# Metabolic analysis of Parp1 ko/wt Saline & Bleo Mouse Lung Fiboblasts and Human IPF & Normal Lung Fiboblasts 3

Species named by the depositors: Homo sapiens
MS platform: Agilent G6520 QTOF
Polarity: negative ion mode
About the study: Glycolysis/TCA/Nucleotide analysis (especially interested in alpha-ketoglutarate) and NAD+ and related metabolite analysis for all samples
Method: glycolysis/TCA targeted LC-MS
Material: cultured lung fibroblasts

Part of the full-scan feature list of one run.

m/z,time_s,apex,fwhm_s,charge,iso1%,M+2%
279.229,1806,5.6e2,12,-,-,-
192.069,1806,4.8e2,22,-,-,-
173.956,1807,7.0e2,27,-,-,-
118.968,1808,7.0e2,15,-,-,-
935.962,1808,5.1e2,6,-,-,-
286.104,1808,5.1e2,10,-,-,-
303.230,1808,5.0e2,18,-,-,-
1031.015,1809,1.0e3,55,-,-,-
177.038,1809,8.1e2,17,-,-,-
225.079,1809,7.7e2,28,-,-,-
330.915,1809,6.7e2,14,-,-,-
470.259,1809,6.2e2,9,-,-,-
351.219,1809,5.3e2,30,-,-,-
112.986,1809,5.0e2,9,-,-,-
223.018,1810,7.7e2,8,-,-,-
262.062,1810,6.5e2,11,-,-,-
882.025,1810,6.2e2,7,-,-,-
242.175,1810,6.1e2,23,-,-,-
417.073,1811,1.1e3,140,-,-,-
312.168,1811,7.9e2,25,-,-,-
286.101,1812,5.0e2,6,-,-,-
158.082,1813,5.8e2,9,-,-,-
437.103,1813,5.0e2,20,-,-,-
255.824,1814,5.9e2,18,-,-,-
280.975,1814,4.9e2,12,-,-,-
250.040,1815,8.6e2,89,-,-,-
249.974,1815,5.2e2,14,-,-,-
884.004,1817,9.5e2,15,-,-,-
693.969,1817,8.7e2,27,-,-,-
347.009,1817,8.5e2,15,-,-,-
299.002,1817,8.4e2,57,-,-,-
994.019,1817,7.0e2,24,-,-,-
968.995,1817,6.4e2,17,-,-,-
989.015,1817,5.7e2,22,-,-,-
469.946,1817,5.6e2,20,-,-,-
1006.978,1817,5.2e2,15,-,-,-
152.931,1817,5.0e2,6,-,-,-
593.977,1818,5.9e2,54,-,-,-
181.000,1818,5.4e2,14,-,-,-
174.057,1818,5.2e2,7,-,-,-
994.033,1819,5.4e2,11,-,-,-
277.044,1819,5.2e2,16,-,-,-
303.233,1819,4.9e2,10,-,-,-
112.984,1820,7.4e2,14,-,-,-
150.934,1820,7.3e2,9,-,-,-
1005.017,1820,5.4e2,15,-,-,-
176.989,1821,8.4e2,39,-,-,-
269.243,1821,7.7e2,7,-,-,-
305.245,1821,7.6e2,20,-,-,-
176.897,1821,7.2e2,13,-,-,-
177.039,1822,9.1e2,37,-,-,-
209.068,1822,8.7e2,40,-,-,-
195.032,1822,7.8e2,16,-,-,-
608.605,1822,7.2e2,12,-,-,-
197.807,1822,5.2e2,20,-,-,-
271.156,1823,7.4e2,49,-,-,-
303.227,1823,5.3e2,11,-,-,-
256.995,1823,5.2e2,11,-,-,-
150.931,1824,9.0e2,39,-,-,-
279.159,1824,5.0e2,8,-,-,-
286.100,1825,5.5e2,13,-,-,-
195.812,1825,4.9e2,7,-,-,-
151.052,1826,8.3e2,22,-,-,-
272.885,1826,6.5e2,13,-,-,-
196.905,1826,5.5e2,11,-,-,-
327.015,1826,4.9e2,42,-,-,-
962.998,1827,5.1e2,73,-,-,-
132.995,1827,5.0e2,21,-,-,-
271.085,1828,1.0e3,103,-,-,-
174.989,1828,8.9e2,27,-,-,-
709.941,1828,6.9e2,37,-,-,-
255.824,1829,5.1e2,11,-,-,-
316.066,1829,4.9e2,8,-,-,-
251.035,1830,5.3e2,7,-,-,-
187.096,1831,5.5e2,42,-,-,-
435.082,1832,9.9e2,58,-,-,-
209.069,1833,7.9e2,5,-,-,-
329.089,1833,5.3e2,10,-,-,-
92.927,1834,7.1e2,38,-,-,-
325.017,1835,8.3e2,10,-,-,-
262.060,1836,7.3e2,33,-,-,-
757.978,1836,7.2e2,42,-,-,-
192.956,1836,5.7e2,20,-,-,-
151.053,1838,9.2e2,41,-,-,-
305.017,1838,9.2e2,25,-,-,-
195.033,1838,8.6e2,10,-,-,-
347.005,1838,7.4e2,9,-,-,-
345.005,1838,6.6e2,8,-,-,-
286.099,1838,5.9e2,19,-,-,-
339.034,1838,5.8e2,10,-,-,-
303.231,1838,5.5e2,14,-,-,-
270.939,1838,5.5e2,23,-,-,-
450.100,1838,5.4e2,26,-,-,-
209.933,1838,5.2e2,27,-,-,-
277.044,1838,4.9e2,13,-,-,-
223.020,1839,8.6e2,29,-,-,-
357.930,1839,8.6e2,38,-,-,-
209.067,1839,7.7e2,6,-,-,-
608.103,1840,8.3e2,26,2,58,-
305.021,1840,8.0e2,7,-,-,-
242.217,1840,7.0e2,9,-,-,-
345.084,1841,9.8e2,15,-,-,-
197.808,1842,5.8e2,23,-,-,-
272.881,1844,7.0e2,36,-,-,-
249.970,1845,6.0e2,17,-,-,-
269.241,1846,6.6e2,10,-,-,-
271.084,1847,9.4e2,42,-,-,-
305.247,1847,6.1e2,11,-,-,-
325.020,1848,9.4e2,16,-,-,-
209.070,1848,7.1e2,11,-,-,-
978.982,1849,8.4e2,7,-,-,-
113.020,1849,7.4e2,56,-,-,-
250.036,1849,6.6e2,16,-,-,-
487.290,1849,5.2e2,15,-,-,-
709.936,1850,5.5e2,5,-,-,-
312.905,1850,5.2e2,35,-,-,-
345.087,1852,1.1e3,96,-,-,-
176.894,1852,8.4e2,105,-,-,-
272.882,1852,6.5e2,6,-,-,-
132.994,1852,5.1e2,29,-,-,-
270.938,1853,6.3e2,20,-,-,-
339.023,1853,5.7e2,8,-,-,-
258.918,1854,1.0e3,63,-,-,-
271.158,1854,7.6e2,36,-,-,-
969.001,1854,7.0e2,44,-,-,-
279.232,1854,5.4e2,12,-,-,-
345.010,1854,5.3e2,26,-,-,-
785.978,1854,5.1e2,7,-,-,-
239.060,1854,4.9e2,10,-,-,-
174.953,1855,8.6e2,16,-,-,-
423.090,1855,7.2e2,51,-,-,-
347.008,1855,6.9e2,38,-,-,-
303.232,1855,5.8e2,13,-,-,-
608.107,1856,6.7e2,9,-,-,-
1036.058,1856,5.5e2,14,-,-,-
757.981,1857,7.0e2,80,-,-,-
709.943,1857,6.6e2,49,-,-,-
130.087,1857,5.6e2,32,-,-,-
242.174,1858,6.9e2,35,-,-,-
435.082,1859,8.2e2,28,-,-,-
250.980,1859,7.1e2,51,-,-,-
197.059,1859,5.5e2,16,-,-,-
725.518,1859,5.0e2,39,-,-,-
258.922,1861,9.8e2,8,-,-,-
92.928,1861,5.7e2,16,-,-,-
150.934,1862,9.2e2,20,-,-,-
305.019,1862,8.6e2,15,-,-,-
249.972,1862,4.9e2,21,-,-,-
157.085,1862,4.8e2,6,-,-,-
999.012,1863,8.7e2,73,-,-,-
599.102,1863,5.7e2,29,-,-,-
1092.134,1863,5.1e2,12,-,-,-
339.029,1864,5.9e2,34,-,-,-
1006.978,1865,6.0e2,22,-,-,-
142.019,1865,5.4e2,12,-,-,-
152.931,1865,5.2e2,25,-,-,-
312.171,1865,4.9e2,9,-,-,-
935.964,1866,9.6e2,12,-,-,-
715.971,1866,9.2e2,43,-,-,-
177.040,1866,8.7e2,23,-,-,-
269.243,1866,6.6e2,6,-,-,-
325.184,1866,5.1e2,29,-,-,-
276.049,1867,7.6e2,60,-,-,-
897.026,1867,6.7e2,10,-,-,-
211.064,1867,6.2e2,41,-,-,-
192.066,1867,5.4e2,7,-,-,-
858.976,1868,5.4e2,33,-,-,-
165.040,1868,4.9e2,10,-,-,-
707.994,1869,5.5e2,28,-,-,-
437.105,1869,5.4e2,37,-,-,-
174.988,1870,1.0e3,33,-,-,-
469.942,1870,6.7e2,16,-,-,-
341.006,1870,4.9e2,6,-,-,-
209.935,1870,4.8e2,20,-,-,-
299.002,1871,8.6e2,40,-,-,-
286.101,1871,6.2e2,46,-,-,-
709.936,1871,6.0e2,29,-,-,-
272.882,1872,5.4e2,13,-,-,-
181.005,1872,4.9e2,13,-,-,-
112.985,1873,6.4e2,33,-,-,-
176.989,1874,9.3e2,12,-,-,-
150.935,1874,7.6e2,10,-,-,-
277.049,1874,5.5e2,35,-,-,-
692.974,1874,5.1e2,10,-,-,-
608.099,1875,5.5e2,25,-,-,-
209.930,1875,5.3e2,7,-,-,-
209.066,1876,6.8e2,15,-,-,-
305.247,1877,6.8e2,7,-,-,-
150.932,1878,8.3e2,20,-,-,-
330.917,1878,5.4e2,12,-,-,-
423.088,1879,7.1e2,22,1,36,-
196.901,1879,6.3e2,6,-,-,-
211.064,1879,5.8e2,12,-,-,-
327.013,1879,5.7e2,29,-,-,-
387.014,1879,5.0e2,12,-,-,-
897.023,1880,8.8e2,8,-,-,-
271.083,1880,7.7e2,4,-,-,-
249.974,1880,6.4e2,31,-,-,-
142.019,1880,5.7e2,17,-,-,-
858.969,1880,5.2e2,11,-,-,-
293.179,1882,7.5e2,21,-,-,-
271.154,1883,8.3e2,12,-,-,-
195.034,1884,5.4e2,8,-,-,-
968.999,1885,6.0e2,22,-,-,-
158.083,1885,5.0e2,27,-,-,-
325.016,1886,9.5e2,63,-,-,-
262.063,1886,8.0e2,43,-,-,-
195.908,1887,8.5e2,10,-,-,-
174.955,1887,6.7e2,20,-,-,-
828.997,1887,5.1e2,10,-,-,-
305.251,1887,4.9e2,23,-,-,-
195.031,1889,8.0e2,51,-,-,-
271.085,1889,6.9e2,17,-,-,-
994.027,1890,7.7e2,59,-,-,-
225.079,1890,7.0e2,25,-,-,-
269.247,1891,5.7e2,9,-,-,-
173.956,1892,7.1e2,27,-,-,-
177.039,1892,6.8e2,9,-,-,-
157.085,1892,5.6e2,8,-,-,-
130.088,1892,5.5e2,10,-,-,-
209.068,1893,7.9e2,23,-,-,-
239.062,1893,6.3e2,7,-,-,-
276.046,1893,6.0e2,17,-,-,-
599.101,1893,5.7e2,16,-,-,-
129.091,1894,9.9e2,65,-,-,-
339.030,1894,7.2e2,10,-,-,-
209.932,1894,6.7e2,20,-,-,-
340.999,1894,5.9e2,11,-,-,-
1036.056,1894,5.8e2,20,-,-,-
158.079,1894,5.2e2,10,-,-,-
151.050,1896,7.8e2,39,-,-,-
449.098,1896,5.4e2,29,-,-,-
223.021,1897,7.4e2,8,-,-,-
316.062,1897,7.4e2,84,-,-,-
112.985,1898,6.3e2,13,-,-,-
347.087,1898,5.9e2,22,-,-,-
272.883,1898,4.9e2,6,-,-,-
177.041,1899,8.4e2,14,-,-,-
293.178,1899,7.6e2,22,-,-,-
92.928,1899,6.3e2,23,-,-,-
187.095,1899,5.5e2,7,-,-,-
279.228,1899,5.4e2,30,-,-,-
138.019,1899,4.9e2,29,-,-,-
286.913,1900,8.9e2,12,-,-,-
725.518,1900,5.2e2,34,-,-,-
137.891,1901,9.1e2,136,-,-,-
176.989,1902,8.3e2,18,-,-,-
242.176,1902,6.1e2,15,-,-,-
969.004,1902,5.7e2,25,-,-,-
469.941,1902,5.3e2,30,-,-,-
199.169,1903,7.8e2,32,-,-,-
269.243,1903,7.7e2,31,-,-,-
1036.069,1903,5.5e2,12,-,-,-
195.808,1903,5.4e2,22,-,-,-
209.071,1903,5.1e2,8,-,-,-
450.098,1903,5.0e2,13,-,-,-
165.042,1903,4.9e2,9,-,-,-
884.007,1905,8.9e2,62,-,-,-
150.936,1906,7.7e2,11,-,-,-
173.953,1906,6.7e2,10,-,-,-
341.008,1906,5.9e2,11,-,-,-
828.985,1907,7.3e2,58,-,-,-
183.003,1908,9.0e2,11,-,-,-
305.018,1909,1.0e3,56,-,-,-
978.976,1909,9.7e2,170,-,-,-
223.021,1909,9.6e2,12,-,-,-
299.001,1909,8.4e2,39,-,-,-
984.995,1909,6.2e2,15,-,-,-
380.994,1909,5.8e2,17,-,-,-
858.979,1909,5.7e2,32,-,-,-
187.096,1910,6.7e2,15,-,-,-
211.065,1910,6.0e2,18,-,-,-
271.158,1911,6.8e2,21,-,-,-
1006.983,1911,6.7e2,39,-,-,-
286.101,1911,6.6e2,51,-,-,-
271.087,1911,6.5e2,9,-,-,-
858.974,1911,6.4e2,90,-,-,-
239.056,1911,6.3e2,10,-,-,-
249.160,1911,5.0e2,8,-,-,-
387.013,1911,4.8e2,11,-,-,-
286.910,1912,9.1e2,75,-,-,-
196.902,1913,5.9e2,36,-,-,-
417.072,1914,8.9e2,14,-,-,-
330.915,1914,6.3e2,37,-,-,-
181.004,1915,6.0e2,27,-,-,-
116.072,1915,4.9e2,16,-,-,-
113.021,1916,6.8e2,20,-,-,-
884.000,1916,6.6e2,7,-,-,-
192.957,1916,5.7e2,18,-,-,-
165.039,1917,6.5e2,24,-,-,-
183.003,1917,5.9e2,8,-,-,-
158.081,1917,5.8e2,33,-,-,-
297.153,1917,5.2e2,23,-,-,-
209.933,1917,4.9e2,8,-,-,-
130.088,1918,5.2e2,16,-,-,-
138.019,1918,4.8e2,14,-,-,-
152.933,1919,6.6e2,14,-,-,-
756.984,1919,5.0e2,19,-,-,-
884.010,1921,7.1e2,9,-,-,-
962.997,1921,5.9e2,42,-,-,-
117.014,1921,4.9e2,18,-,-,-
174.990,1922,7.5e2,22,-,-,-
276.047,1922,6.7e2,20,-,-,-
225.075,1922,6.0e2,19,-,-,-
272.882,1923,6.5e2,28,-,-,-
211.066,1923,6.4e2,11,-,-,-
223.024,1924,9.6e2,38,-,-,-
183.006,1924,7.0e2,11,-,-,-
828.990,1924,6.4e2,9,-,-,-
239.059,1924,6.1e2,55,-,-,-
423.094,1924,5.8e2,21,-,-,-
387.016,1924,5.3e2,12,-,-,-
130.085,1924,4.9e2,13,-,-,-
357.933,1925,9.3e2,19,-,-,-
603.957,1925,8.5e2,43,-,-,-
840.007,1925,7.5e2,11,-,-,-
177.037,1925,7.5e2,20,-,-,-
968.996,1925,7.0e2,17,-,-,-
305.244,1925,6.6e2,18,-,-,-
989.013,1925,6.2e2,23,-,-,-
608.103,1925,6.2e2,20,-,-,-
345.005,1925,5.4e2,22,-,-,-
909.989,1925,5.2e2,9,-,-,-
1092.135,1925,5.0e2,4,-,-,-
271.085,1926,8.7e2,26,-,-,-
209.071,1926,8.0e2,13,-,-,-
262.058,1926,6.5e2,8,-,-,-
242.173,1927,7.7e2,15,-,-,-
152.930,1927,6.9e2,10,-,-,-
1080.009,1927,6.4e2,36,-,-,-
113.018,1927,6.0e2,8,-,-,-
1005.006,1927,5.7e2,36,-,-,-
250.039,1927,5.1e2,5,-,-,-
171.100,1928,1.0e3,24,-,-,-
211.062,1928,6.5e2,15,-,-,-
709.942,1928,6.3e2,57,-,-,-
250.979,1928,4.9e2,11,-,-,-
232.922,1929,1.0e3,10,-,-,-
176.895,1929,8.0e2,86,-,-,-
330.923,1929,6.1e2,10,-,-,-
725.507,1929,5.5e2,9,-,-,-
1010.018,1929,5.3e2,34,-,-,-
329.089,1929,4.8e2,19,-,-,-
173.958,1930,7.2e2,21,-,-,-
325.011,1930,6.9e2,10,-,-,-
985.001,1930,5.7e2,14,-,-,-
154.999,1930,5.1e2,6,-,-,-
249.974,1931,5.5e2,27,-,-,-
347.011,1932,5.9e2,8,-,-,-
469.941,1932,5.0e2,8,-,-,-
437.103,1932,4.8e2,10,-,-,-
195.033,1934,7.4e2,10,-,-,-
293.178,1934,7.3e2,13,-,-,-
325.018,1934,6.8e2,16,-,-,-
174.989,1935,9.4e2,7,-,-,-
225.080,1936,6.2e2,22,-,-,-
118.967,1936,5.2e2,5,-,-,-
132.900,1937,7.7e2,25,-,-,-
269.249,1937,4.9e2,19,-,-,-
269.244,1938,8.0e2,17,-,-,-
293.176,1939,7.6e2,23,-,-,-
312.906,1939,5.3e2,30,-,-,-
165.043,1939,5.2e2,7,-,-,-
582.957,1939,4.8e2,10,-,-,-
183.007,1940,6.3e2,8,-,-,-
828.985,1940,6.2e2,12,-,-,-
1036.049,1940,5.8e2,9,-,-,-
341.008,1940,5.7e2,11,-,-,-
422.110,1940,5.4e2,7,-,-,-
959.223,1940,5.0e2,6,-,-,-
435.081,1941,8.7e2,88,1,41,-
121.031,1941,8.6e2,7,-,-,-
593.977,1941,6.3e2,42,-,-,-
330.917,1942,7.3e2,7,-,-,-
271.154,1942,5.9e2,32,-,-,-
173.955,1942,4.9e2,9,-,-,-
347.086,1943,7.3e2,19,-,-,-
209.932,1943,5.8e2,11,-,-,-
316.064,1944,8.0e2,55,-,-,-
130.088,1944,6.6e2,27,-,-,-
112.986,1944,5.7e2,23,-,-,-
174.986,1945,7.7e2,4,-,-,-
165.040,1945,6.3e2,7,-,-,-
152.935,1945,5.8e2,43,-,-,-
113.019,1945,5.2e2,11,-,-,-
239.057,1946,6.5e2,18,-,-,-
757.976,1946,6.2e2,50,-,-,-
828.978,1948,5.7e2,11,-,-,-
177.039,1949,1.1e3,33,-,-,-
417.074,1949,8.7e2,29,-,-,-
242.179,1949,5.9e2,20,-,-,-
608.106,1949,5.1e2,14,-,-,-
176.986,1950,9.3e2,7,-,-,-
269.248,1951,7.6e2,8,-,-,-
423.094,1951,7.3e2,30,-,-,-
271.158,1951,6.3e2,12,-,-,-
599.103,1951,5.5e2,13,-,-,-
325.016,1952,8.2e2,16,-,-,-
195.035,1952,6.3e2,11,-,-,-
828.988,1953,8.1e2,76,-,-,-
